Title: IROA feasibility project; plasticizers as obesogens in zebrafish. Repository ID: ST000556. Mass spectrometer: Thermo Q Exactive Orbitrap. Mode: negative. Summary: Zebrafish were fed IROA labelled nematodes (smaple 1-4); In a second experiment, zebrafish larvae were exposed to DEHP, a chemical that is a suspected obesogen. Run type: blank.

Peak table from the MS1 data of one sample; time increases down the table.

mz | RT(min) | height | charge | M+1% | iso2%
286.861 | 16.92 | 9.0e3 | - | - | -
786.563 | 16.92 | 8.0e3 | - | - | -
915.347 | 16.92 | 7.5e3 | - | - | -
92.928 | 16.93 | 2.7e4 | - | - | -
137.967 | 16.93 | 9.3e3 | - | - | -
620.854 | 16.93 | 9.3e3 | - | - | -
180.840 | 16.93 | 7.9e3 | - | - | -
95.025 | 16.93 | 5.8e3 | - | - | -
141.067 | 16.94 | 3.2e4 | - | - | -
210.009 | 16.94 | 5.8e3 | - | - | -
489.183 | 16.94 | 1.5e4 | - | - | -
928.381 | 16.94 | 1.0e4 | - | - | -
570.839 | 16.94 | 8.4e3 | - | - | -
401.926 | 16.94 | 7.0e3 | - | - | -
323.910 | 16.94 | 6.1e3 | - | - | -
432.864 | 16.95 | 1.5e4 | - | - | -
84.990 | 16.95 | 1.4e4 | - | - | -
249.964 | 16.95 | 1.0e4 | 1 | 25 | -
434.861 | 16.95 | 9.3e3 | - | - | -
133.041 | 16.95 | 7.7e3 | - | - | -
187.097 | 16.95 | 7.1e3 | - | - | -
144.992 | 16.95 | 1.4e4 | - | - | -
406.866 | 16.95 | 9.4e3 | - | - | -
184.984 | 16.96 | 5.8e3 | - | - | -
636.827 | 16.96 | 1.1e4 | - | - | -
943.370 | 16.96 | 5.9e3 | 1 | 39 | -
112.998 | 16.97 | 3.3e4 | - | - | -
832.607 | 16.97 | 1.7e4 | - | - | -
172.958 | 16.97 | 6.4e3 | - | - | -
638.826 | 16.97 | 6.3e3 | - | - | -
704.817 | 16.97 | 6.2e3 | - | - | -
103.976 | 16.97 | 6.1e3 | - | - | -
491.180 | 16.97 | 6.8e3 | - | - | -
520.909 | 16.98 | 3.6e4 | 1 | 14 | -
296.890 | 16.98 | 2.8e4 | - | - | -
293.177 | 16.98 | 9.7e3 | - | - | -
130.957 | 16.98 | 6.1e3 | - | - | -
218.986 | 16.98 | 8.4e3 | - | - | -
80.974 | 16.99 | 2.8e4 | - | - | -
568.840 | 16.99 | 1.3e4 | - | - | -
